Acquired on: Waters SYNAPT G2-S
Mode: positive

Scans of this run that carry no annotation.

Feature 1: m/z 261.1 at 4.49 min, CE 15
73.3 45
79.0 38
83.7 38
120.1 25
136.4 25
141.0 26
141.0 32
143.1 38
147.0 54
151.1 35
158.0 78
168.1 31
178.2 31
179.1 26
185.0 25
186.9 100
189.0 60
191.1 31
197.6 29
238.1 22
248.7 65
253.7 45

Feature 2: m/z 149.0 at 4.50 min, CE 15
51.0 31
51.2 78
53.8 62
63.0 23
73.9 18
73.9 15
75.1 18
76.3 34
79.1 51
80.0 27
82.1 28
84.9 27
85.3 49
92.1 18
92.1 34
95.1 36
98.4 61
98.6 100
99.9 38
102.4 63
104.3 46
105.6 70
107.2 47
107.8 50
109.9 38
112.9 13
119.0 18
125.0 15
128.2 17
128.2 31
130.1 19
130.4 86
131.1 83
139.2 40
141.0 28
142.2 42

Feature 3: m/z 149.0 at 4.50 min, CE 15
59.1 34
74.7 25
103.7 33
104.3 72
104.8 100
109.1 26
113.0 54
118.1 40
120.1 30
128.1 26
135.1 39
136.4 40

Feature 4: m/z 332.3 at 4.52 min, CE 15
87.0 2
91.1 13
92.1 3
103.0 3
104.9 2
123.0 7
138.9 13
157.0 5
163.0 6
164.6 2
165.0 4
191.0 2
195.0 6
203.0 3
219.0 7
240.3 46
241.3 6
261.1 3
275.5 2
332.2 2
332.3 100

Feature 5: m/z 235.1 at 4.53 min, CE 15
57.9 33
79.1 55
79.8 45
109.1 39
131.0 41
135.0 42
139.0 51
150.3 22
165.2 100
177.0 48
179.0 25
189.0 39
195.0 35
203.1 26
209.9 35
235.1 39

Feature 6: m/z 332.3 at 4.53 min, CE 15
65.0 3
91.1 33
118.0 2
128.0 3
138.9 22
139.9 3
141.0 3
150.0 3
159.0 5
161.6 2
163.0 2
164.0 3
165.0 4
176.0 4
191.0 4
195.0 3
203.0 3
219.0 3
240.3 53
241.3 16
245.0 2
247.4 3
261.1 4
277.4 5
278.9 3
319.2 3
324.4 2
332.3 100

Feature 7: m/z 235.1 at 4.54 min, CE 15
63.1 18
92.9 17
102.7 18
125.1 39
138.9 100
152.1 23
157.0 15
157.4 21
163.0 17
165.0 29
195.0 29
235.1 22

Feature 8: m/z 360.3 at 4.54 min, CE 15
50.7 10
54.8 10
62.2 10
63.9 15
65.8 10
66.2 13
77.7 9
80.1 13
91.1 13
95.6 10
99.9 21
107.8 11
151.2 10
151.9 11
162.6 10
166.3 13
197.5 12
213.3 16
216.8 20
223.4 12
232.3 16
237.2 10
265.8 10
268.3 56
283.8 10
286.8 14
288.4 14
306.5 10
314.8 11
315.8 11
326.7 10
328.0 13
329.7 19
348.2 10
355.9 15
360.3 100

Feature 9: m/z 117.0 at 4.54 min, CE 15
71.8 32
84.3 100
101.0 25
101.2 25

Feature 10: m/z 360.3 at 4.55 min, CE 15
87.1 11
88.9 5
91.1 8
92.1 6
123.0 3
135.0 4
156.8 20
166.1 7
181.0 4
183.0 4
184.0 9
185.9 6
186.8 3
187.9 3
195.1 4
202.9 4
205.0 5
212.2 5
222.0 9
237.6 3
243.1 3
247.1 6
260.9 3
261.0 3
262.4 8
268.3 52
269.3 11
277.0 4
279.1 3
294.7 3
297.9 4
302.1 4
344.2 4
350.2 4
350.8 6
360.3 100

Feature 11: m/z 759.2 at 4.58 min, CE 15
75.7 6
147.1 16
207.0 22
209.0 10
210.4 6
210.5 7
211.9 6
212.8 7
221.1 9
221.1 17
221.8 6
223.1 6
234.9 8
238.4 8
267.0 7
281.0 100
282.0 16
283.0 15
303.9 6
325.0 10
327.0 12
337.3 12
341.0 26
342.0 12
342.0 6
343.9 10
355.1 12
365.6 13
367.4 8
415.0 11
416.0 14
429.1 8
445.9 6
503.1 11
504.1 8
759.2 10

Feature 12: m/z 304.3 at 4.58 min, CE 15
91.1 58
128.5 13
158.0 18
175.4 12
175.5 15
180.2 47
212.2 20
216.1 13
221.2 16
245.2 19
250.8 42
264.0 30
266.3 25
267.2 21
277.3 26
280.1 15
281.1 16
289.1 16
291.1 38
298.1 15
301.0 23
301.1 16
304.3 100

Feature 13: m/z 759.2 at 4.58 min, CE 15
74.0 6
147.1 10
148.1 7
149.0 11
199.6 7
207.0 14
217.8 7
221.1 43
222.1 11
251.0 7
260.4 7
267.0 18
281.0 100
282.0 19
282.0 28
283.0 9
283.0 25
325.0 8
328.0 9
341.0 77
342.0 37
343.0 7
355.1 20
362.8 8
406.7 9
415.0 11
415.6 7
416.0 10
429.1 23
430.1 9
431.1 6
504.1 15
505.1 24
562.7 12
759.2 16
759.2 6

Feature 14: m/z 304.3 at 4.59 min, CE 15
59.2 10
74.8 25
105.9 19
112.1 14
133.2 12
138.9 10
140.9 19
157.0 10
171.9 16
212.2 22
235.9 10
237.0 16
291.1 10
304.3 100

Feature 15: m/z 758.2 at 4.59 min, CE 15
73.0 16
110.4 12
136.2 13
141.6 11
147.1 42
149.0 16
163.9 12
207.0 26
221.1 14
221.1 11
231.4 11
267.0 35
267.0 9
281.0 100
281.0 30
282.0 11
282.0 39
283.0 15
324.5 10
325.0 9
328.0 9
341.0 69
341.0 10
342.0 28
343.0 19
355.1 19
356.1 13
357.1 12
415.0 13
416.0 18
429.1 10
503.1 29
504.1 15
542.2 9
626.7 10
758.2 26

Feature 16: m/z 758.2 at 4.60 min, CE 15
147.1 35
148.1 5
149.0 10
207.0 21
207.0 5
221.1 8
221.1 21
221.1 10
222.1 7
267.0 6
267.0 6
281.0 100
281.4 5
282.0 6
282.0 23
283.0 10
309.2 5
326.9 7
327.0 11
327.8 6
328.0 6
341.0 31
341.0 18
355.1 14
356.1 10
415.0 5
429.1 8
430.1 5
430.1 5
484.4 5
503.1 5
503.1 5
505.1 5
605.9 5
695.2 5
758.2 33

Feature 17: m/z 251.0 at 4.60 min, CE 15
52.1 24
53.5 46
54.5 76
55.5 61
57.3 48
67.2 39
68.9 44
75.3 51
80.2 37
81.4 33
86.1 24
91.3 31
91.9 28
94.9 22
106.0 38
124.0 25
124.6 32
129.0 31
129.5 31
132.9 32
137.2 39
137.8 30
138.9 29
145.6 38
152.2 26
153.0 33
163.1 80
169.0 20
175.7 100
180.2 32
188.5 50
205.4 74
214.7 34
221.1 31
226.9 47
243.8 25

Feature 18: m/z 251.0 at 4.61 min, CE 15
53.6 40
71.9 65
84.6 23
103.5 68
106.0 31
123.0 54
128.0 38
135.5 51
136.4 43
138.9 78
146.1 37
153.5 40
157.0 35
158.1 32
163.1 40
170.8 23
176.0 32
178.0 51
210.3 22
213.9 100
218.0 46
225.2 25

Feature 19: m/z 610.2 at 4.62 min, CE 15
53.8 10
60.2 11
73.0 9
74.3 9
95.7 15
120.6 17
220.5 19
221.1 35
222.1 12
240.4 9
267.0 30
267.0 10
281.0 38
281.0 26
282.0 12
307.9 9
319.9 21
327.0 22
354.6 12
355.1 100
356.1 14
356.1 18
357.1 11
358.1 9
358.1 16
364.1 9
401.0 22
415.0 10
419.4 10
458.0 10
484.6 21
495.0 11
594.0 9
599.7 15
605.1 9
610.2 20

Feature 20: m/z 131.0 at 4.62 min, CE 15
50.2 100
87.0 98
88.8 85
92.0 56
123.4 67

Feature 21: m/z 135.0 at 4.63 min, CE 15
98.5 61
107.0 100

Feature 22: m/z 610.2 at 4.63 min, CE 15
73.0 9
149.1 6
208.0 6
221.1 37
221.1 23
222.1 13
223.5 8
249.0 11
253.0 7
267.0 45
268.0 6
268.0 17
269.0 7
281.0 57
282.0 6
285.0 6
288.9 6
315.2 7
327.0 5
328.9 6
339.0 9
355.1 100
356.1 12
356.1 25
357.0 10
357.1 16
401.0 6
401.7 6
402.0 5
416.0 8
430.8 6
446.0 5
452.0 8
495.6 8
577.1 7
610.2 6

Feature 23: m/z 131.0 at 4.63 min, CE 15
113.0 100

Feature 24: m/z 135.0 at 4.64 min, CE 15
135.0 54
135.1 100

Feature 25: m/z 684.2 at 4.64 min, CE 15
73.0 10
73.0 8
131.6 9
132.2 8
137.3 9
147.1 8
149.0 11
207.0 20
208.0 9
221.1 24
222.1 7
224.1 11
235.6 6
235.7 7
249.3 9
267.0 27
281.0 8
297.9 8
300.2 8
325.0 7
341.0 100
342.0 27
343.0 24
355.1 48
356.1 7
383.3 10
401.0 10
402.0 7
410.1 8
429.1 49
430.1 18
431.1 12
463.1 11
515.8 7
570.3 11
684.2 15

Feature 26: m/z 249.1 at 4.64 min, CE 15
51.2 57
54.6 51
56.3 43
72.6 95
79.0 59
103.0 43
115.1 100
115.6 43
119.0 70
123.0 43
130.1 57
150.1 76
179.0 41
186.4 62
221.1 51
234.9 51
237.3 78
245.3 73

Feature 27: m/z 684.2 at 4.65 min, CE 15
73.0 28
147.1 11
191.0 10
206.0 12
207.0 54
221.1 49
223.1 14
225.0 11
240.6 11
267.0 43
281.0 38
282.0 16
291.5 10
304.2 14
308.6 15
325.0 14
326.0 11
341.0 100
342.0 34
342.0 12
343.0 19
344.0 21
355.1 38
356.1 28
401.0 12
403.0 9
410.2 9
429.1 76
430.1 51
430.1 10
431.1 14
431.1 20
470.9 9
474.8 10
620.6 10
684.2 38

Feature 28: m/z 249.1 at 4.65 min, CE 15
69.1 25
95.9 38
139.0 64
141.0 27
157.0 100
169.1 60
177.1 27
209.8 56
249.1 35

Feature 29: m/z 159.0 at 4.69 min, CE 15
51.6 55
58.9 27
67.0 18
67.7 42
70.1 23
72.1 45
74.8 43
79.2 70
81.2 47
81.6 72
83.0 18
83.2 46
85.4 45
87.0 23
87.8 83
89.0 40
89.1 28
90.9 39
95.7 46
110.0 46
112.3 43
113.1 24
113.3 51
114.6 58
115.0 31
115.1 29
121.7 47
128.9 33
131.0 41
136.4 42
139.6 51
144.2 39
146.0 100
146.0 31

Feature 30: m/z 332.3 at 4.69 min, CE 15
91.1 27
109.2 4
123.0 5
126.0 3
138.9 25
139.1 3
147.0 3
157.0 8
159.0 7
163.0 5
165.0 7
165.0 10
191.0 6
201.0 6
219.0 6
240.3 67
241.3 7
242.8 3
261.1 9
332.3 100
